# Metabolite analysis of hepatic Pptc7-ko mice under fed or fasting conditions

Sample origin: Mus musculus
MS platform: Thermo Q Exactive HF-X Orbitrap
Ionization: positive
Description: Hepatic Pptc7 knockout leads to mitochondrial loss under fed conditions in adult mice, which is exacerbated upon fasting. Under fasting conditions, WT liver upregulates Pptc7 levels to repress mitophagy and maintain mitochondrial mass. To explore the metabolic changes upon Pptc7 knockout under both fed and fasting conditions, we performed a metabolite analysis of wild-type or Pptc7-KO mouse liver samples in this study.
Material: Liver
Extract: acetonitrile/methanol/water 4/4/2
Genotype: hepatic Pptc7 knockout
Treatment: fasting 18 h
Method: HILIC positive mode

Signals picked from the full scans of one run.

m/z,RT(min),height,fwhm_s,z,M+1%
868.5090,0.60,2.6e6,4,1,42
657.3650,0.60,2.3e6,3,-,-
669.3077,0.60,2.2e6,3,-,-
497.2351,0.60,2.0e6,2,-,-
713.3342,0.60,1.9e6,3,1,40
757.3603,0.60,1.7e6,3,1,36
541.2612,0.60,1.7e6,3,-,-
244.2267,0.60,1.6e6,4,-,-
477.2298,0.60,1.5e6,4,-,-
629.3134,0.60,1.5e6,2,-,-
465.7866,0.60,1.4e6,2,2,34
625.2823,0.60,1.4e6,3,-,-
807.5180,0.60,1.4e6,5,2,86
673.3397,0.60,1.2e6,2,-,-
745.4172,0.60,1.2e6,3,-,-
581.2562,0.60,9.9e5,3,-,-
845.4130,0.60,8.7e5,3,-,-
603.2917,0.60,8.6e5,2,-,-
717.3656,0.60,7.7e5,2,-,-
621.3026,0.60,7.5e5,2,-,-
724.5262,0.60,7.0e5,7,-,-
802.3895,0.60,4.7e5,2,-,-
379.2478,0.60,4.6e5,5,-,-
785.4128,0.61,3.6e6,4,1,41
443.2716,0.61,3.5e6,7,2,47
652.4104,0.61,3.0e6,4,1,33
696.4362,0.61,2.5e6,3,-,-
738.5049,0.61,2.5e6,4,1,35
788.5179,0.61,2.4e6,39,-,-
762.5046,0.61,2.3e6,14,-,-
829.4390,0.61,2.2e6,4,1,44
487.2980,0.61,2.2e6,3,2,45
740.4654,0.61,1.5e6,3,-,-
873.4653,0.61,1.4e6,4,1,42
912.5341,0.61,1.4e6,3,1,54
701.3893,0.61,1.4e6,3,1,41
346.3308,0.61,1.1e6,4,-,-
784.4837,0.61,1.1e6,4,-,-
714.5049,0.61,1.1e6,2,-,-
917.4916,0.61,1.0e6,2,-,-
